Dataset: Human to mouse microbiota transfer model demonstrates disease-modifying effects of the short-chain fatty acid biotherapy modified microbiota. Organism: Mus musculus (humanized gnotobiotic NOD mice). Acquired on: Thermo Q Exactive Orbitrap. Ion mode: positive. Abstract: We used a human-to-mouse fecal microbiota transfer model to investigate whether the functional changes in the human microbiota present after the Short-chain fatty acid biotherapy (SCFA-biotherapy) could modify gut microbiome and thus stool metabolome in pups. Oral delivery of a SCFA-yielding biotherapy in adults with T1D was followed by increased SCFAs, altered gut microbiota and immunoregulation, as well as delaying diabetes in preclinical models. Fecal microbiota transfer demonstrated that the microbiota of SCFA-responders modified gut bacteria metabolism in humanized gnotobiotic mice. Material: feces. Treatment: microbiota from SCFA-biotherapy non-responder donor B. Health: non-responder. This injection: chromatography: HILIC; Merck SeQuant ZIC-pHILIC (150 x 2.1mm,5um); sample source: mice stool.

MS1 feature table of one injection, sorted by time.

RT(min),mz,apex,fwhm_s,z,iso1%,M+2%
11.50,401.1931,1.1e6,53,-,-,-
11.52,174.0768,5.2e6,20,-,-,-
11.52,206.0666,5.1e6,16,-,-,-
11.52,111.0443,4.8e6,24,-,-,-
11.52,231.1344,1.9e6,18,-,-,-
11.52,431.1785,1.8e6,33,-,-,-
11.52,159.0657,1.3e6,28,-,-,-
11.52,195.0871,1.0e6,38,-,-,-
11.53,346.1807,4.4e6,19,-,-,-
11.53,158.0453,3.6e6,17,-,-,-
11.53,315.1183,2.6e6,19,-,-,-
11.53,188.0563,2.4e6,16,-,-,-
11.53,352.1600,1.2e6,39,-,-,-
11.53,286.1057,1.2e6,14,-,-,-
11.53,335.1323,1.0e6,29,-,-,-
11.55,228.0486,1.3e6,15,-,-,-
11.56,197.0540,3.2e6,17,-,-,-
11.56,439.2097,1.0e6,18,-,-,-
11.58,223.0932,1.9e6,20,-,-,-
11.58,433.1828,1.2e6,25,-,-,-
11.58,416.2147,9.7e5,22,-,-,-
11.59,320.1625,2.4e6,18,-,-,-
11.59,189.0958,1.6e6,24,-,-,-
11.59,173.0562,1.3e6,13,-,-,-
11.59,347.1822,1.2e6,59,-,-,-
11.61,293.1135,3.2e6,31,-,-,-
11.61,240.0984,2.4e6,21,-,-,-
11.61,243.1345,1.8e6,51,-,-,-
11.61,331.1005,1.7e6,51,-,-,-
11.61,362.1443,1.7e6,52,-,-,-
11.61,385.1727,1.3e6,31,-,-,-
11.61,298.1413,1.2e6,29,-,-,-
11.61,238.1444,1.2e6,10,-,-,-
11.61,323.1247,1.1e6,60,-,-,-
11.62,225.0873,1.8e6,17,-,-,-
11.62,226.0926,1.2e6,19,-,-,-
11.64,186.0768,4.7e6,22,-,-,-
11.65,148.0972,4.9e6,30,-,-,-
11.65,314.1240,3.4e6,31,-,-,-
11.65,140.0822,3.2e6,13,-,-,-
11.65,197.0927,2.6e6,21,-,-,-
11.65,298.1154,2.4e6,18,-,-,-
11.65,332.1317,2.3e6,30,-,-,-
11.65,248.0594,2.0e6,18,-,-,-
11.65,413.1927,2.0e6,19,-,-,-
11.65,255.0971,1.9e6,27,-,-,-
11.65,173.1290,1.5e6,11,-,-,-
11.65,349.1607,1.4e6,60,-,-,-
11.65,434.2276,1.4e6,24,-,-,-
11.65,254.1143,1.3e6,35,-,-,-
11.65,388.1223,1.0e6,39,-,-,-
11.67,251.1032,4.8e6,18,-,-,-
11.67,414.2027,3.2e6,19,1,31,-
11.67,284.1121,2.1e6,52,-,-,-
11.67,240.1232,1.9e6,17,-,-,-
11.67,176.1287,1.8e6,15,-,-,-
11.67,417.1899,1.3e6,33,-,-,-
11.67,457.1839,1.2e6,40,-,-,-
11.67,270.1092,1.2e6,17,-,-,-
11.68,211.1063,2.8e6,14,-,-,-
11.68,214.1083,2.1e6,21,-,-,-
11.68,233.1134,1.9e6,16,-,-,-
11.68,155.0543,1.4e6,14,-,-,-
11.70,333.1660,1.2e6,17,-,-,-
11.70,400.1804,1.1e6,13,-,-,-
11.72,379.1984,3.5e6,17,-,-,-
11.72,337.1610,2.1e6,17,-,-,-
11.72,207.0871,1.4e6,38,-,-,-
11.72,359.2408,1.1e6,20,-,-,-
11.72,261.1292,9.9e5,35,-,-,-
11.73,201.1072,9.8e5,25,-,-,-
11.75,329.0848,2.6e6,66,-,-,-
11.75,184.1086,2.3e6,17,-,-,-
11.75,310.1773,1.0e6,34,-,-,-
11.76,213.0875,1.4e6,21,-,-,-
11.76,456.1491,1.2e6,55,-,-,-
11.76,341.1480,1.1e6,33,-,-,-
11.78,288.2038,1.9e6,26,-,-,-
11.78,138.1030,1.0e6,19,-,-,-
11.79,346.1116,3.3e6,24,-,-,-
11.79,177.0876,2.3e6,28,-,-,-
11.79,358.1120,1.0e6,34,-,-,-
11.81,306.1192,4.2e6,30,-,-,-
11.81,259.1409,3.2e6,17,-,-,-
11.81,300.1062,1.6e6,44,-,-,-
11.81,227.1142,1.4e6,17,-,-,-
11.81,336.1289,1.4e6,33,-,-,-
11.81,326.1236,1.2e6,35,-,-,-
11.82,319.1506,2.3e6,27,-,-,-
11.82,127.0505,1.5e6,19,-,-,-
11.82,301.1388,1.4e6,33,-,-,-
11.84,133.1168,3.4e6,66,-,-,-
11.84,342.2107,1.7e6,15,-,-,-
11.85,222.0550,1.8e6,15,-,-,-
11.85,245.1613,1.4e6,14,-,-,-
11.85,206.0453,1.3e6,38,-,-,-
11.85,298.1290,1.1e6,40,-,-,-
11.87,368.1819,1.0e6,14,-,-,-
11.88,202.1193,2.7e6,16,-,-,-
11.88,332.1651,1.4e6,23,-,-,-
11.90,247.1293,5.1e6,25,-,-,-
11.90,198.1244,4.9e6,16,-,-,-
11.90,266.0757,3.8e6,14,-,-,-
11.90,499.2040,1.3e6,46,-,-,-
11.91,355.1494,2.2e6,29,-,-,-
11.91,351.1768,1.8e6,20,-,-,-
11.91,284.1251,1.2e6,23,-,-,-
11.91,220.0822,1.1e6,64,-,-,-
11.93,257.1133,2.5e6,18,-,-,-
11.93,279.1080,2.0e6,22,-,-,-
11.93,270.1338,1.0e6,17,-,-,-
11.95,238.0715,3.6e6,28,-,-,-
11.95,258.1339,2.8e6,17,-,-,-
11.95,240.0733,2.2e6,18,-,-,-
11.95,336.0674,1.3e6,49,-,-,-
11.95,293.1500,1.2e6,17,-,-,-
11.96,228.0985,4.3e6,19,-,-,-
11.96,273.1075,3.4e6,36,-,-,-
11.96,313.1532,2.6e6,16,-,-,-
11.96,230.1392,2.5e6,19,-,-,-
11.96,427.1834,2.4e6,22,-,-,-
11.96,264.1450,1.7e6,37,-,-,-
11.96,317.1611,1.4e6,15,-,-,-
11.96,234.0437,1.2e6,15,-,-,-
11.98,452.1771,1.3e6,72,-,-,-
11.98,227.0647,1.1e6,24,-,-,-
11.98,416.2621,1.0e6,18,-,-,-
11.99,345.1371,1.0e6,24,-,-,-
12.01,347.1246,3.4e6,29,-,-,-
12.01,318.1673,2.8e6,22,-,-,-
12.01,144.0771,2.3e6,15,-,-,-
12.01,261.0955,2.2e6,28,-,-,-
12.01,276.0711,1.4e6,15,-,-,-
12.01,331.1298,1.4e6,27,-,-,-
12.01,294.1078,1.3e6,22,-,-,-
12.02,211.0720,4.9e6,25,-,-,-
12.02,502.2926,1.7e6,41,-,-,-
12.04,285.0546,2.7e6,15,-,-,-
12.04,164.0459,1.7e6,16,-,-,-
12.04,209.1397,1.5e6,19,-,-,-
12.04,541.2961,1.2e6,28,3,100,-
12.07,217.1553,2.7e6,17,-,-,-
12.07,319.1326,1.3e6,25,-,-,-
12.07,428.1797,1.2e6,20,-,-,-
12.07,313.1764,1.0e6,68,-,-,-
12.08,304.1376,3.7e6,24,-,-,-
12.08,213.1239,2.6e6,36,-,-,-
12.08,368.2184,1.1e6,43,-,-,-
12.10,168.0660,3.8e6,16,-,-,-
12.10,204.0984,1.4e6,31,-,-,-
12.11,218.1389,1.5e6,29,-,-,-
12.13,363.1411,4.0e6,16,1,20,-
12.13,281.1504,2.4e6,20,-,-,-
12.13,401.1669,1.6e6,48,-,-,-
12.13,271.1414,1.5e6,22,-,-,-
12.13,235.1084,1.3e6,20,-,-,-
12.13,289.1761,1.2e6,22,-,-,-
12.13,415.1722,1.1e6,29,-,-,-
12.13,225.1241,1.0e6,46,-,-,-
12.14,187.0720,3.3e6,16,-,-,-
12.14,352.1522,1.1e6,17,-,-,-
12.16,196.0612,3.2e6,36,-,-,-
12.16,228.0332,1.5e6,20,-,-,-
12.16,300.1210,1.1e6,37,-,-,-
12.16,247.0797,1.1e6,50,-,-,-
12.16,343.1446,1.0e6,30,-,-,-
12.16,385.1242,9.9e5,20,-,-,-
12.17,374.0414,1.8e6,16,-,-,-
12.17,260.1974,1.6e6,22,-,-,-
12.17,310.1146,1.4e6,14,-,-,-
12.17,380.1829,1.3e6,22,-,-,-
12.19,276.1083,2.9e6,33,-,-,-
12.19,273.1193,1.1e6,13,-,-,-
12.20,397.1366,2.8e6,20,-,-,-
12.20,287.1602,1.9e6,19,-,-,-
12.20,355.1625,1.6e6,26,-,-,-
12.20,383.0435,1.1e6,16,-,-,-
12.20,412.1731,1.1e6,33,-,-,-
12.20,222.0769,1.0e6,43,-,-,-
12.22,203.1033,5.2e6,19,-,-,-
12.22,247.1124,1.1e6,25,-,-,-
12.23,379.2082,2.8e6,21,-,-,-
12.23,338.1450,1.5e6,35,-,-,-
12.23,404.1660,1.3e6,51,-,-,-
12.23,306.1555,1.3e6,37,-,-,-
12.23,147.0769,1.1e6,22,-,-,-
12.23,328.1039,1.0e6,29,-,-,-
12.23,374.2383,9.9e5,41,-,-,-
12.25,371.1947,3.5e6,19,-,-,-
12.25,341.1470,1.8e6,16,-,-,-
12.26,233.0638,4.8e6,21,-,-,-
12.26,204.1238,4.4e6,33,-,-,-
12.26,280.1048,3.4e6,38,-,-,-
12.26,346.1625,1.1e6,16,-,-,-
12.26,400.1800,1.0e6,18,-,-,-
12.28,371.1438,2.9e6,28,-,-,-
12.28,286.1427,2.5e6,20,-,-,-
12.28,425.1770,1.7e6,11,-,-,-
12.31,203.1397,3.6e6,17,-,-,-
12.31,254.1240,9.8e5,22,-,-,-
12.33,162.0766,5.4e6,32,-,-,-
12.33,241.1298,4.4e6,17,-,-,-
12.33,254.1502,2.1e6,13,-,-,-
12.33,194.1030,1.4e6,35,-,-,-
12.33,447.1600,1.4e6,15,-,-,-
12.33,193.0714,1.3e6,26,-,-,-
12.33,317.1348,1.2e6,110,-,-,-
12.34,339.1542,2.6e6,26,-,-,-
12.34,184.1086,2.2e6,16,-,-,-
12.34,263.1122,1.1e6,18,-,-,-
12.39,214.0717,3.0e6,45,-,-,-
12.39,409.1819,2.0e6,18,-,-,-
12.39,513.1018,1.7e6,17,-,-,-
12.39,339.1167,1.6e6,27,-,-,-
12.39,367.1714,1.2e6,27,-,-,-
12.40,357.1792,4.1e6,24,-,-,-
12.40,439.1927,2.2e6,24,-,-,-
12.40,425.2399,2.0e6,16,-,-,-
12.40,461.1748,1.9e6,20,-,-,-
12.42,299.1217,5.5e6,26,-,-,-
12.42,234.1343,2.7e6,25,-,-,-
12.42,340.1612,1.6e6,17,-,-,-
12.42,591.7676,1.2e6,19,2,66,-
12.42,423.1752,1.1e6,22,-,-,-
12.42,344.0956,9.9e5,38,-,-,-
12.43,258.0974,4.0e6,90,-,-,-
12.43,224.1287,1.8e6,19,-,-,-
12.43,317.0846,1.5e6,47,-,-,-
12.45,193.0902,5.2e6,28,2,18,-
12.45,211.1064,3.1e6,19,-,-,-
12.45,131.0819,1.4e6,18,-,-,-
12.46,403.1833,3.8e6,59,-,-,-
12.46,328.1389,2.6e6,20,-,-,-
12.46,413.1548,2.3e6,32,-,-,-
12.46,402.1508,1.7e6,20,-,-,-
12.46,253.1551,1.7e6,15,-,-,-
12.46,314.1719,1.3e6,15,-,-,-
12.46,248.1498,1.1e6,42,-,-,-
12.48,152.0571,3.7e6,17,-,-,-
12.48,216.1237,3.2e6,17,-,-,-
12.48,291.1191,1.8e6,25,-,-,-
12.48,190.0716,1.2e6,24,-,-,-
12.48,152.0767,1.1e6,8,-,-,-
12.49,258.1339,4.7e6,18,-,-,-
12.49,238.0926,2.8e6,20,-,-,-
12.49,191.1113,2.2e6,35,-,-,-
12.49,180.1023,1.4e6,14,-,-,-
12.49,229.0816,9.8e5,25,-,-,-
12.51,240.1234,4.4e6,17,-,-,-
12.51,294.1194,2.3e6,35,-,-,-
12.51,260.0756,1.5e6,25,-,-,-
12.51,187.0585,1.5e6,33,-,-,-
12.51,295.0919,1.2e6,58,-,-,-
12.51,230.0640,1.1e6,21,-,-,-
12.51,262.1489,1.0e6,57,-,-,-
12.52,245.0637,4.8e6,31,-,-,-
12.52,307.0921,2.1e6,23,-,-,-
12.52,366.1311,1.3e6,12,-,-,-
12.52,167.0820,1.1e6,21,-,-,-
12.54,148.0971,3.2e6,22,-,-,-
12.54,353.1713,1.4e6,28,-,-,-
12.54,316.1388,1.3e6,11,-,-,-
12.54,385.1607,1.1e6,19,-,-,-
12.55,222.0978,5.2e6,45,-,-,-
12.55,244.1295,2.8e6,25,-,-,-
12.55,304.1028,2.4e6,76,1,22,-
12.55,370.1116,1.8e6,14,-,-,-
12.55,333.1780,9.9e5,18,-,-,-
12.57,367.1506,2.1e6,28,-,-,-
12.57,173.0925,2.1e6,40,-,-,-
12.57,348.1285,1.4e6,18,-,-,-
12.57,440.1760,1.2e6,16,-,-,-
12.57,404.1875,1.0e6,18,-,-,-
12.58,383.1545,4.0e6,25,-,-,-
12.58,411.0575,2.3e6,47,-,-,-
12.58,162.0553,2.2e6,15,-,-,-
12.58,273.0020,1.9e6,18,-,-,-
12.58,427.2451,1.4e6,14,-,-,-
12.58,430.1935,1.1e6,38,-,-,-
12.60,116.0615,5.2e6,5,-,-,-
12.60,302.1362,4.5e6,20,-,-,-
12.60,475.3261,4.1e6,93,1,30,-
12.60,201.0877,3.1e6,54,-,-,-
12.60,116.1047,1.8e6,16,-,-,-
12.60,202.0945,1.4e6,8,-,-,-
12.60,132.0657,1.2e6,14,-,-,-
12.61,359.1630,2.4e6,18,-,-,-
12.61,701.4941,2.2e6,110,-,-,-
12.61,341.1344,1.5e6,54,-,-,-
12.61,176.1285,1.2e6,12,-,-,-
12.61,217.1553,1.1e6,13,-,-,-
12.63,311.1237,2.3e6,29,-,-,-
12.63,306.0815,1.8e6,14,-,-,-
12.63,172.0722,1.1e6,26,-,-,-
12.63,246.0376,1.1e6,19,-,-,-
12.63,389.1673,1.0e6,10,-,-,-
12.64,231.1345,4.0e6,12,-,-,-
12.64,289.1391,3.7e6,26,-,-,-
12.64,219.1343,2.5e6,22,-,-,-
12.64,271.1015,2.1e6,21,-,-,-
12.64,312.1559,1.3e6,17,-,-,-
12.64,257.1375,1.2e6,37,-,-,-
12.64,200.0276,1.2e6,15,-,-,-
12.64,121.0813,1.0e6,12,-,-,-
12.66,292.1395,3.5e6,33,-,-,-
12.66,245.1136,2.6e6,50,-,-,-
12.66,381.1652,2.2e6,21,-,-,-
12.66,316.1012,2.0e6,42,-,-,-
12.66,203.0533,1.9e6,42,-,-,-
12.66,372.1427,1.1e6,29,-,-,-
12.67,138.0527,3.0e6,16,-,-,-
12.67,117.0682,2.9e6,15,-,-,-
12.67,322.1880,1.9e6,21,-,-,-
12.67,224.0557,1.6e6,22,-,-,-
12.69,284.0998,5.4e6,18,-,-,-
12.69,116.0548,4.4e6,10,-,-,-
12.69,473.2847,3.1e6,44,-,-,-
12.69,390.1873,2.2e6,10,-,-,-
12.69,224.0923,2.0e6,15,-,-,-
12.69,295.1273,1.6e6,26,-,-,-
12.69,494.2634,1.4e6,27,-,-,-
12.69,407.1057,1.0e6,51,-,-,-
12.70,116.0574,5.4e6,13,-,-,-
12.70,116.0793,5.2e6,15,-,-,-
12.70,268.0929,3.4e6,43,-,-,-
12.70,299.1365,3.0e6,23,-,-,-
12.70,229.1550,2.5e6,15,-,-,-
12.70,379.1717,1.9e6,12,-,-,-
12.70,331.1503,1.5e6,20,-,-,-
12.72,327.1573,2.0e6,17,-,-,-
12.72,306.1377,1.7e6,28,-,-,-
12.72,289.2067,1.3e6,13,-,-,-
12.72,345.1787,1.1e6,9,-,-,-
12.72,327.1917,1.1e6,20,-,-,-
12.73,375.1397,3.6e6,23,-,-,-
12.73,259.0924,2.6e6,25,-,-,-
12.73,116.0392,1.6e6,4,-,-,-
12.73,171.0962,1.4e6,16,-,-,-
12.73,200.1763,1.1e6,24,-,-,-
12.73,294.1817,1.1e6,16,-,-,-
12.73,383.1793,1.1e6,23,-,-,-
12.73,398.1920,9.7e5,18,-,-,-
12.75,210.1130,2.1e6,24,-,-,-
12.75,299.1599,1.5e6,12,-,-,-
12.75,384.1550,1.0e6,22,-,-,-
12.76,298.1154,4.9e6,23,-,-,-
12.76,365.1731,2.9e6,19,-,-,-
12.76,340.1873,2.7e6,18,-,-,-
12.76,242.1139,2.7e6,22,-,-,-
12.76,240.1079,2.7e6,44,-,-,-
12.76,240.1344,2.4e6,19,-,-,-
12.76,357.1411,2.2e6,31,-,-,-
12.76,190.1444,2.1e6,15,-,-,-
12.76,337.1618,1.8e6,26,-,-,-
12.76,411.2240,1.8e6,27,-,-,-
12.76,427.1832,1.6e6,33,-,-,-
12.76,231.0801,1.5e6,14,-,-,-
12.76,175.0601,1.5e6,35,-,-,-
12.76,210.0979,1.4e6,31,-,-,-
12.76,272.1245,1.3e6,14,-,-,-
12.76,385.1601,9.9e5,14,-,-,-
12.78,292.1034,4.9e6,33,-,-,-
12.78,215.0532,2.9e6,20,-,-,-
12.78,168.9465,1.6e6,66,-,-,-
12.78,223.0817,1.6e6,37,-,-,-
12.78,320.1022,1.4e6,55,-,-,-
12.78,401.1670,1.1e6,7,-,-,-
12.79,198.0879,5.3e6,23,-,-,-
12.79,214.1191,2.1e6,21,-,-,-
12.79,398.1560,1.9e6,19,-,-,-
12.79,397.1222,1.7e6,27,-,-,-
12.79,366.1767,1.3e6,20,-,-,-
12.81,189.0876,2.9e6,17,-,-,-
12.81,375.1760,2.0e6,23,-,-,-
12.81,374.1445,1.2e6,35,-,-,-
12.83,186.1130,1.9e6,14,-,-,-
12.83,143.0819,1.6e6,15,-,-,-
12.83,233.1499,1.5e6,15,-,-,-
12.84,288.1444,1.3e6,21,-,-,-
12.84,434.1670,1.2e6,11,-,-,-
12.84,255.1459,1.1e6,22,-,-,-
12.84,425.2401,1.0e6,11,-,-,-
12.86,267.0978,2.1e6,15,-,-,-
12.86,226.0825,2.0e6,15,-,-,-
12.86,347.1812,1.6e6,15,-,-,-
12.86,248.1244,1.5e6,15,-,-,-
12.86,160.1887,1.5e6,4,-,-,-
12.86,215.1032,1.3e6,29,-,-,-
12.86,302.1215,1.2e6,7,-,-,-
12.86,440.1760,1.2e6,9,-,-,-
12.86,347.1584,1.1e6,10,-,-,-
12.87,221.1220,2.2e6,23,-,-,-
12.87,208.1814,1.1e6,28,-,-,-
12.87,389.1679,1.1e6,7,-,-,-
12.87,303.1550,1.1e6,12,-,-,-
12.87,263.1238,1.0e6,19,-,-,-
12.89,199.0832,4.7e6,19,-,-,-
12.89,184.0720,1.4e6,19,-,-,-
12.90,286.0906,5.1e6,26,1,18,-
12.90,174.0875,4.6e6,15,-,-,-
